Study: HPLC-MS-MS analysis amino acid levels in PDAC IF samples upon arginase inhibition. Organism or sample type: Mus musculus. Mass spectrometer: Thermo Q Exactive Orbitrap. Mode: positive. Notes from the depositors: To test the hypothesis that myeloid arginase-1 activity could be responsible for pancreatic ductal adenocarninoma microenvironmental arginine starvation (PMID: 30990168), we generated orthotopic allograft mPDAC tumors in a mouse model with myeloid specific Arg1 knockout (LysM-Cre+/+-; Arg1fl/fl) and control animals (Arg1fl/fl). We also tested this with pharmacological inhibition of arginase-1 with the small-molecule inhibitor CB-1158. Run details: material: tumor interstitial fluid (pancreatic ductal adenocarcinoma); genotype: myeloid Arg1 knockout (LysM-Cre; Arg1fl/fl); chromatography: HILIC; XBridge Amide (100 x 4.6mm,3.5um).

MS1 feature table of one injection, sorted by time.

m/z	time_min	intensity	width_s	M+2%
390.993	10.16	2.3e5	32	-
105.006	10.16	2.0e5	9	-
414.954	10.16	1.2e5	17	-
376.966	10.16	1.1e5	20	-
283.018	10.16	7.3e4	23	-
152.022	10.16	7.1e4	28	-
426.912	10.16	6.4e4	10	-
282.978	10.16	6.0e4	10	-
458.944	10.18	2.0e5	16	-
497.967	10.18	1.3e5	21	-
178.925	10.18	1.0e5	26	-
162.076	10.18	9.9e4	109	-
255.097	10.18	8.4e4	14	-
376.341	10.18	6.2e4	44	-
213.123	10.18	5.7e4	62	-
64.018	10.21	2.2e5	14	-
455.960	10.21	7.5e4	14	-
147.998	10.23	3.2e5	33	-
344.984	10.23	2.3e5	54	-
310.931	10.23	1.1e5	20	-
105.046	10.23	1.0e5	13	-
480.926	10.23	9.6e4	20	-
124.937	10.23	8.6e4	19	-
64.019	10.23	7.5e4	20	-
247.004	10.23	7.4e4	21	-
352.915	10.23	6.2e4	7	-
406.910	10.23	6.1e4	13	-
119.058	10.23	5.0e4	9	-
148.097	10.23	4.5e4	9	-
376.941	10.26	4.8e5	16	-
268.915	10.26	4.5e5	23	-
332.952	10.26	4.1e5	16	-
474.046	10.26	3.2e5	11	-
272.957	10.26	2.5e5	16	-
398.923	10.26	2.1e5	17	-
104.008	10.26	2.0e5	34	-
329.967	10.26	1.6e5	21	-
296.066	10.26	1.5e5	18	-
436.963	10.26	1.4e5	14	-
128.948	10.26	1.4e5	14	-
280.092	10.26	9.9e4	16	-
270.912	10.26	8.7e4	17	-
412.918	10.26	8.5e4	13	-
308.907	10.26	7.4e4	14	-
123.971	10.26	6.1e4	23	-
474.918	10.26	5.5e4	10	-
304.007	10.26	4.5e4	11	-
219.946	10.26	4.5e4	22	-
352.897	10.26	4.1e4	7	-
294.938	10.28	4.2e5	14	-
202.943	10.28	3.2e5	17	-
316.920	10.28	3.1e5	13	-
146.925	10.28	2.5e5	25	-
247.964	10.28	1.6e5	12	-
324.907	10.28	1.4e5	11	-
128.958	10.28	1.4e5	10	-
262.907	10.28	1.4e5	30	-
305.949	10.28	1.2e5	33	-
204.940	10.28	1.1e5	19	-
378.920	10.28	1.1e5	13	-
167.058	10.28	1.0e5	23	-
250.178	10.28	1.0e5	14	-
313.936	10.28	9.3e4	13	-
432.035	10.28	7.9e4	10	-
160.958	10.28	5.9e4	16	-
366.891	10.28	5.8e4	12	-
496.900	10.28	5.7e4	10	-
460.923	10.28	5.5e4	11	-
222.888	10.28	4.9e4	26	-
392.043	10.30	5.9e5	12	-
266.923	10.30	2.9e5	14	-
258.936	10.30	1.5e5	13	-
392.915	10.30	1.2e5	14	-
310.912	10.30	1.1e5	17	-
265.111	10.30	8.5e4	12	-
120.940	10.30	8.2e4	13	-
408.016	10.30	7.7e4	16	-
414.897	10.30	6.6e4	6	-
438.941	10.30	6.5e4	8	-
302.973	10.30	6.1e4	13	-
147.078	10.30	5.7e4	16	-
339.037	10.30	5.3e4	57	-
151.084	10.30	5.1e4	17	-
156.042	10.30	5.1e4	10	-
205.035	10.33	4.7e5	36	-
222.005	10.33	3.8e5	71	-
134.069	10.33	3.6e5	12	-
234.917	10.33	3.2e5	12	-
180.904	10.33	3.1e5	32	-
226.930	10.33	3.1e5	16	-
262.981	10.33	2.8e5	36	-
223.946	10.33	2.5e5	29	-
183.974	10.33	2.5e5	40	-
284.889	10.33	1.6e5	17	-
296.918	10.33	1.5e5	13	-
226.904	10.33	1.2e5	16	-
168.963	10.33	1.1e5	19	-
178.993	10.33	1.0e5	14	-
112.082	10.33	8.7e4	10	-
348.926	10.33	7.9e4	10	-
266.160	10.33	7.6e4	10	-
270.894	10.33	7.5e4	12	-
288.930	10.33	7.0e4	13	-
292.876	10.33	6.1e4	13	-
274.936	10.33	5.9e4	9	-
452.936	10.33	4.6e4	6	-
354.876	10.33	4.5e4	7	-
286.868	10.33	4.5e4	15	-
490.019	10.33	4.4e4	6	-
278.063	10.33	4.0e4	42	-
245.115	10.33	3.8e4	42	-
160.901	10.35	4.9e5	43	-
168.946	10.35	4.5e5	13	-
201.964	10.35	3.9e5	45	-
122.945	10.35	2.7e5	31	-
268.029	10.35	2.3e5	17	-
186.912	10.35	2.0e5	24	-
184.920	10.35	1.9e5	19	-
350.032	10.35	1.5e5	15	-
250.891	10.35	1.2e5	17	-
218.917	10.35	1.1e5	17	-
318.900	10.35	9.6e4	9	-
332.894	10.35	9.3e4	13	-
202.886	10.35	8.7e4	21	-
80.954	10.35	8.4e4	29	-
274.910	10.35	8.2e4	10	-
312.892	10.35	7.4e4	12	-
380.899	10.35	6.5e4	9	-
265.931	10.35	5.7e4	22	-
248.912	10.35	5.1e4	13	-
148.084	10.35	4.7e4	12	-
353.026	10.35	4.7e4	35	-
182.902	10.35	3.9e4	18	-
326.014	10.38	2.5e5	28	-
184.065	10.38	1.2e5	6	-
112.090	10.38	1.2e5	15	-
153.063	10.38	7.1e4	34	-
276.155	10.38	7.1e4	26	-
206.045	10.38	6.7e4	36	-
283.967	10.38	6.6e4	30	-
220.914	10.38	5.6e4	10	-
391.038	10.38	4.7e4	18	-
204.922	10.38	4.4e4	13	-
282.897	10.38	4.2e4	15	-
287.992	10.38	3.9e4	15	-
113.084	10.40	2.5e5	15	-
162.899	10.40	8.4e4	28	-
180.978	10.40	8.2e4	65	-
109.076	10.40	6.5e4	25	-
243.949	10.40	5.6e4	20	-
263.939	10.40	4.5e4	18	-
232.062	10.40	3.5e4	9	-
142.031	10.40	3.1e4	27	-
369.055	10.42	7.0e4	36	-
206.063	10.42	5.1e4	22	-
136.087	10.42	4.5e4	12	-
284.003	10.45	6.1e4	22	-
206.065	10.45	6.0e4	38	-
242.878	10.45	5.9e4	15	-
366.006	10.45	3.6e4	15	-
264.014	10.47	1.5e5	45	-
285.995	10.47	1.0e5	28	-
261.131	10.47	7.0e4	42	-
266.011	10.47	4.9e4	47	-
84.057	10.47	3.4e4	97	-
244.011	10.50	4.9e5	40	-
184.065	10.50	1.9e5	19	-
278.955	10.50	6.5e4	77	-
305.157	10.50	5.1e4	22	-
305.027	10.50	4.4e4	28	-
321.922	10.50	3.0e4	41	-
411.102	10.50	2.9e4	30	-
136.914	10.50	2.8e4	29	-
300.862	10.50	2.6e4	16	-
173.021	10.50	2.4e4	69	-
158.922	10.52	2.6e5	76	-
241.031	10.52	5.2e4	39	-
200.894	10.52	4.4e4	32	-
185.165	10.52	3.8e4	98	-
239.920	10.52	3.6e4	35	-
238.862	10.52	3.2e4	33	-
347.074	10.55	1.2e5	42	-
105.110	10.55	9.2e4	43	-
261.037	10.55	2.8e4	44	-
217.104	10.57	9.5e4	82	-
301.969	10.57	5.4e4	58	-
259.923	10.57	3.1e4	35	-
136.076	10.57	3.0e4	72	-
385.030	10.57	2.9e4	50	-
278.880	10.57	2.7e4	55	-
179.982	10.60	2.4e5	67	-
160.133	10.60	1.7e5	64	-
142.032	10.60	3.6e4	45	-
433.330	10.60	3.1e4	72	-
151.086	10.60	2.7e4	75	-
159.168	10.60	2.7e4	78	-
75.063	10.60	2.5e4	79	-
165.113	10.60	2.5e4	70	-
363.969	10.60	2.4e4	37	-
184.045	10.62	5.2e4	20	-
